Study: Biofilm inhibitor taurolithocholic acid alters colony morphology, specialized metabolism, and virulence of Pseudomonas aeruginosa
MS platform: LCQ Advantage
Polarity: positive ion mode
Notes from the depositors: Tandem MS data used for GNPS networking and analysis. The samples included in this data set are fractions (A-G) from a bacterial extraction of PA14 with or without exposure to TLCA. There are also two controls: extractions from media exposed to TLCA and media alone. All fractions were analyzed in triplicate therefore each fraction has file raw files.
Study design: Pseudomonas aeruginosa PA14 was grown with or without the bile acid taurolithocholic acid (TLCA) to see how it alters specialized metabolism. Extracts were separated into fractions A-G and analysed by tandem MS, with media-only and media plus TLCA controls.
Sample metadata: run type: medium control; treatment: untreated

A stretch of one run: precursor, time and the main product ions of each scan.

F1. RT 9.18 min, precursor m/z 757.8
249.1, 363
266.6, 560
280.9, 1434
282.3, 480
284.8, 735
296.5, 494
298.4, 10000
312.4, 555
354.8, 1302
358.2, 1942
414.8, 989
428.7, 3667
446.6, 301
502.7, 7349
685.2, 459
740.0, 330
757.8, 470

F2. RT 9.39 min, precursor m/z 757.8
266.8, 721
296.6, 364
298.3, 10000
354.7, 458
356.9, 418
358.4, 1501
366.5, 515
414.7, 745
428.5, 3423
502.7, 5874
524.8, 412
693.4, 512
698.3, 571
724.6, 352
757.5, 1422

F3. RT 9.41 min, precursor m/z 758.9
265.0, 328
266.8, 312
280.8, 1037
282.5, 622
297.2, 497
298.5, 9218
299.5, 2025
354.8, 915
358.5, 1476
359.5, 828
428.8, 5987
429.7, 2043
502.7, 10000
503.7, 2357
518.9, 334
740.5, 1075
757.1, 1019
758.9, 336

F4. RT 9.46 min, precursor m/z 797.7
370.9, 4736
500.9, 5594
667.6, 2040
707.7, 1371
712.9, 872
717.0, 1245
797.8, 10000

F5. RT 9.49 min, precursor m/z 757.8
266.6, 439
280.5, 390
281.2, 512
282.4, 392
284.4, 344
294.9, 401
296.8, 505
298.4, 10000
344.6, 419
354.8, 1372
358.6, 1376
414.8, 1020
428.7, 3223
442.2, 317
502.6, 7925
703.6, 430
758.0, 327

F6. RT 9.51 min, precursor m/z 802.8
312.4, 3180
340.4, 2804
371.7, 2734
413.9, 2172
471.7, 3351
574.7, 4948
666.9, 8951
676.8, 3283
742.4, 5799
767.2, 4722
771.0, 6304
784.0, 6697
787.3, 1233
793.4, 736
802.6, 10000

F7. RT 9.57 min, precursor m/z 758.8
266.7, 824
280.8, 2124
282.2, 1141
283.4, 548
297.4, 629
298.4, 8714
299.4, 1847
312.4, 389
340.4, 392
354.7, 313
357.6, 408
358.5, 1643
359.5, 316
414.5, 417
415.7, 381
428.7, 5627
429.6, 1287
447.3, 397
502.7, 10000
503.7, 3515
740.5, 1477
741.6, 382
758.8, 656

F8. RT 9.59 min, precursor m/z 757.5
238.6, 665
281.0, 424
282.5, 669
294.8, 320
297.4, 636
298.4, 10000
324.9, 634
354.7, 1261
358.3, 5713
417.8, 311
428.7, 4041
444.4, 359
502.8, 7817
599.1, 316
629.8, 770
640.2, 596
688.3, 421
692.8, 639
710.8, 344
738.7, 374
748.0, 505

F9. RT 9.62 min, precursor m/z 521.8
297.6, 479
333.6, 518
351.1, 1046
394.5, 335
395.5, 3831
408.8, 668
409.6, 10000
521.8, 1669

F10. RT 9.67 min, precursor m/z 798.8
444.2, 10000
617.2, 5574
636.5, 5946
670.3, 708
738.8, 2125
754.8, 5919
766.1, 2016
798.9, 5724

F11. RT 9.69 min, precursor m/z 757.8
266.8, 1044
280.8, 1028
282.4, 1584
284.5, 427
297.6, 633
298.5, 10000
312.6, 665
341.2, 311
342.4, 739
344.5, 386
354.8, 1323
358.3, 2607
414.7, 1359
428.8, 4382
502.7, 8364
600.3, 579
758.0, 322

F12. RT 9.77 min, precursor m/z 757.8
266.8, 1488
281.0, 696
282.6, 1554
297.4, 603
298.3, 10000
312.2, 518
354.7, 1121
358.3, 2883
428.7, 4104
444.8, 511
502.8, 9639
647.2, 454
740.4, 590
758.0, 627

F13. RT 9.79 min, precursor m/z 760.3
266.8, 1714
267.8, 519
280.8, 835
282.0, 687
282.8, 1683
294.8, 418
298.2, 9365
298.8, 1683
299.6, 6434
300.5, 5546
312.7, 502
354.6, 683
355.8, 462
357.8, 494
358.6, 3628
359.4, 1702
360.4, 1033
428.8, 4882
429.8, 2377
430.8, 4589
502.7, 8566
503.7, 9395
504.7, 10000
520.8, 449
725.2, 634
741.5, 1603
742.6, 714
751.1, 423

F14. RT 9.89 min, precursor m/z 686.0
284.5, 546
354.7, 1168
356.9, 719
358.5, 2490
359.5, 740
360.4, 1733
428.1, 331
428.8, 8027
429.8, 6086
430.8, 10000
446.6, 364
640.8, 309
657.1, 402
667.4, 345
668.4, 382
685.8, 4053

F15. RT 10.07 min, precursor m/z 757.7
266.7, 2136
280.6, 1344
282.5, 1149
284.6, 360
297.8, 1030
298.5, 10000
312.5, 848
342.5, 533
355.1, 427
356.4, 446
358.4, 3171
414.9, 1035
428.6, 2703
502.6, 8662
530.8, 309
598.8, 779
739.0, 714
740.7, 396
757.4, 508

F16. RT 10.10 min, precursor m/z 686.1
285.5, 360
343.8, 353
354.7, 659
355.8, 613
356.7, 366
357.8, 371
358.5, 1947
359.5, 827
360.5, 1475
428.8, 5583
429.8, 3958
430.7, 10000
445.1, 491
446.2, 676
667.6, 498
668.6, 681
685.8, 5555

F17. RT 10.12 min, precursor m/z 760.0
266.8, 1175
280.9, 1548
282.5, 1118
297.9, 1383
298.6, 10000
299.5, 6142
300.5, 2704
314.2, 331
354.7, 751
356.8, 393
358.6, 1585
359.5, 1637
360.5, 711
370.8, 446
373.3, 349
414.9, 350
415.8, 605
428.8, 4272
429.8, 4576
430.7, 2343
445.9, 453
502.7, 4599
503.7, 7724
504.7, 6832
674.0, 350
741.5, 821
742.7, 807
759.8, 1963

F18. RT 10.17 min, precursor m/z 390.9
112.7, 329
148.8, 10000
166.6, 3770
259.4, 450
260.4, 2639
278.7, 7734

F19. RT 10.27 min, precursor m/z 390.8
112.6, 443
148.8, 10000
166.6, 4573
259.3, 395
260.3, 2598
278.7, 8906

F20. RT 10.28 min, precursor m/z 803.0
413.0, 10000
656.8, 360
661.2, 927
759.3, 961
769.5, 2847
770.5, 2168
802.6, 1652

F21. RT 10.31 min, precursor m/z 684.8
354.6, 1222
355.8, 429
358.5, 2009
359.3, 616
428.8, 10000
429.8, 5433
444.9, 464
666.7, 400
683.0, 332
685.0, 807

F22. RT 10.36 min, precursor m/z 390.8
112.6, 490
148.8, 10000
166.6, 4922
259.6, 591
260.4, 2869
278.6, 9702

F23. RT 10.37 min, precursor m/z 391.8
112.6, 440
148.9, 9185
149.9, 406
166.7, 3240
258.9, 597
259.9, 1833
260.5, 4919
278.0, 548
278.6, 10000
279.7, 439

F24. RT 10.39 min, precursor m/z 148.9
72.7, 490
85.9, 71
102.7, 122
104.9, 148
114.9, 216
116.6, 1375
119.8, 414
120.6, 695
129.6, 790
130.6, 811
131.4, 316
134.7, 195
140.9, 115
146.7, 115
148.9, 10000

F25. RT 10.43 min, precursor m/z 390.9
112.6, 831
148.0, 336
148.8, 10000
166.6, 5698
259.5, 369
260.4, 3254
278.6, 9009

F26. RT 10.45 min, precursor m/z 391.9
112.5, 771
148.9, 6021
166.6, 2761
259.2, 627
260.3, 5903
277.8, 693
278.7, 10000
279.7, 363

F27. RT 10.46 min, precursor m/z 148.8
92.7, 133
104.7, 289
116.6, 995
129.9, 195
130.7, 242
131.6, 176
134.4, 263
148.8, 10000

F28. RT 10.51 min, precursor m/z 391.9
112.4, 503
148.9, 7769
166.6, 3022
258.7, 473
259.8, 1622
260.5, 5005
278.6, 10000

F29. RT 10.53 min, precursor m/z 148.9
72.7, 420
104.9, 98
116.6, 1848
117.7, 115
121.0, 122
122.1, 62
130.5, 1564
148.8, 10000

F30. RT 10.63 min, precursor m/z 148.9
72.7, 119
85.1, 65
104.8, 374
106.4, 106
116.4, 1117
129.6, 449
130.5, 637
148.8, 10000

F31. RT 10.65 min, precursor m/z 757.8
266.8, 895
280.8, 1680
282.4, 439
284.5, 421
297.6, 1056
298.4, 10000
299.1, 309
312.5, 515
344.4, 505
354.6, 1006
358.2, 2000
358.9, 591
414.5, 609
428.7, 3413
444.7, 484
502.7, 7529
658.6, 398

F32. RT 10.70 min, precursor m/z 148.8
72.8, 536
92.5, 102
104.7, 234
107.4, 469
116.5, 1831
120.9, 490
125.6, 130
134.6, 224
148.8, 10000

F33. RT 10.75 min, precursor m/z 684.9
354.8, 788
355.7, 748
358.5, 1444
359.4, 1341
428.7, 10000
429.7, 5791
666.6, 374
683.2, 741
684.8, 1196

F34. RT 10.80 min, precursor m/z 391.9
112.6, 692
148.8, 5859
166.7, 2634
258.4, 457
260.4, 7207
277.7, 339
278.7, 10000

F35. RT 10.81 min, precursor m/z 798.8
444.9, 6560
555.1, 3533
572.0, 7820
619.2, 8893
669.0, 2704
686.0, 10000
738.0, 2484
752.4, 6718
757.3, 1227
762.6, 3366
775.4, 2514
799.0, 1538

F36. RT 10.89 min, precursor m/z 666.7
421.7, 5121
437.6, 9593
468.5, 1935
530.6, 2738
547.8, 1970
561.9, 912
657.8, 10000
664.9, 877
667.0, 4773

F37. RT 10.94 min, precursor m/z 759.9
266.5, 925
268.7, 519
280.9, 1074
282.8, 532
286.0, 497
297.9, 1897
298.5, 8542
299.6, 4897
300.6, 1661
312.6, 574
354.7, 312
355.9, 511
358.3, 1714
359.5, 1218
360.5, 559
415.0, 479
428.7, 4551
429.7, 3258
430.7, 1704
462.4, 347
502.6, 5420
503.7, 10000
504.7, 3238
519.4, 1270
741.5, 1295
760.0, 875

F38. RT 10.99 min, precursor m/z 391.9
112.5, 767
148.8, 6802
166.6, 2861
259.7, 920
260.4, 5273
278.0, 632
278.7, 10000
279.8, 533

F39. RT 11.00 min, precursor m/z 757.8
238.4, 597
266.9, 1545
280.9, 1813
282.7, 731
284.8, 683
296.9, 1223
298.4, 10000
312.6, 775
354.7, 1547
358.5, 3428
414.7, 1014
428.7, 3459
502.6, 8237
519.5, 303
686.2, 407
739.8, 581
757.9, 424

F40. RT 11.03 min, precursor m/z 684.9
298.4, 311
354.7, 1034
355.7, 567
358.2, 1514
359.4, 1130
428.8, 10000
429.7, 4215
666.7, 692
684.9, 604

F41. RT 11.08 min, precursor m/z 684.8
354.8, 994
355.7, 437
358.3, 1453
359.5, 701
386.4, 368
428.0, 359
428.8, 10000
429.7, 4022
444.7, 411
445.8, 301
461.6, 358
666.6, 335
684.9, 866

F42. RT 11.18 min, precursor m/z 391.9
112.6, 667
148.9, 6831
166.7, 3018
259.1, 359
260.3, 5815
278.6, 10000
279.6, 375
390.1, 341

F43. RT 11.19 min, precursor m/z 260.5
85.7, 281
137.7, 413
163.5, 255
168.6, 466
181.8, 281
182.7, 821
184.6, 746
187.9, 397
200.8, 315
214.8, 1101
215.5, 204
224.5, 2446
227.9, 1086
230.5, 755
231.6, 411
232.6, 955
234.9, 253
241.7, 989
242.7, 5684
246.7, 638
260.9, 10000

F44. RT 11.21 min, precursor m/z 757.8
238.3, 447
266.7, 689
281.0, 616
282.5, 504
284.5, 424
295.2, 339
296.9, 343
298.4, 10000
325.0, 812
344.3, 474
354.9, 357
358.0, 1011
358.7, 387
414.7, 649
428.7, 3147
502.7, 5884

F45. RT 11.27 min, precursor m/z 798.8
497.8, 3044
510.2, 3967
575.7, 3326
630.0, 6212
636.0, 1614
637.6, 4082
646.0, 5859
672.7, 3622
686.5, 1834
738.9, 10000
752.3, 3221
757.4, 3837
766.1, 2876
798.8, 6120

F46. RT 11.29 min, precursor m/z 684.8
354.8, 1164
355.8, 598
358.5, 1246
359.5, 553
428.8, 10000
429.8, 3584
446.0, 389
666.9, 782
685.0, 873

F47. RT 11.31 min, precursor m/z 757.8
266.7, 1323
268.9, 448
280.8, 602
297.8, 1382
298.5, 10000
310.2, 331
312.5, 772
354.7, 497
358.3, 1292
368.9, 428
414.8, 451
428.7, 3357
441.8, 312
502.0, 515
502.7, 6406
713.9, 521
757.7, 1202

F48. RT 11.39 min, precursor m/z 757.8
266.9, 1500
280.7, 928
282.7, 710
284.1, 886
297.8, 2971
298.5, 10000
299.4, 406
312.4, 516
342.6, 313
354.8, 1570
358.2, 6733
365.8, 385
414.7, 320
428.7, 6616
446.3, 1197
489.8, 468
502.7, 9053
740.7, 1328
758.1, 496

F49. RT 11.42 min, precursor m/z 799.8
634.0, 6112
638.0, 6013
656.8, 1219
667.7, 2551
684.3, 1626
719.9, 9928
735.9, 1273
754.8, 3276
798.2, 9253
799.9, 10000

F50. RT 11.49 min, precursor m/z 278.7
94.5, 595
148.7, 3345
166.7, 4062
203.8, 1414
204.6, 10000
218.9, 1017
220.8, 1089
233.8, 1186
242.5, 313
245.7, 425
246.9, 1508
250.8, 1394
260.7, 1144
261.6, 772
262.7, 647
278.7, 3257

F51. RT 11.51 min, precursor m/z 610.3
267.0, 362
280.8, 534
298.4, 970
354.8, 10000
370.5, 1636
372.4, 481
537.8, 396
573.6, 343
592.8, 472
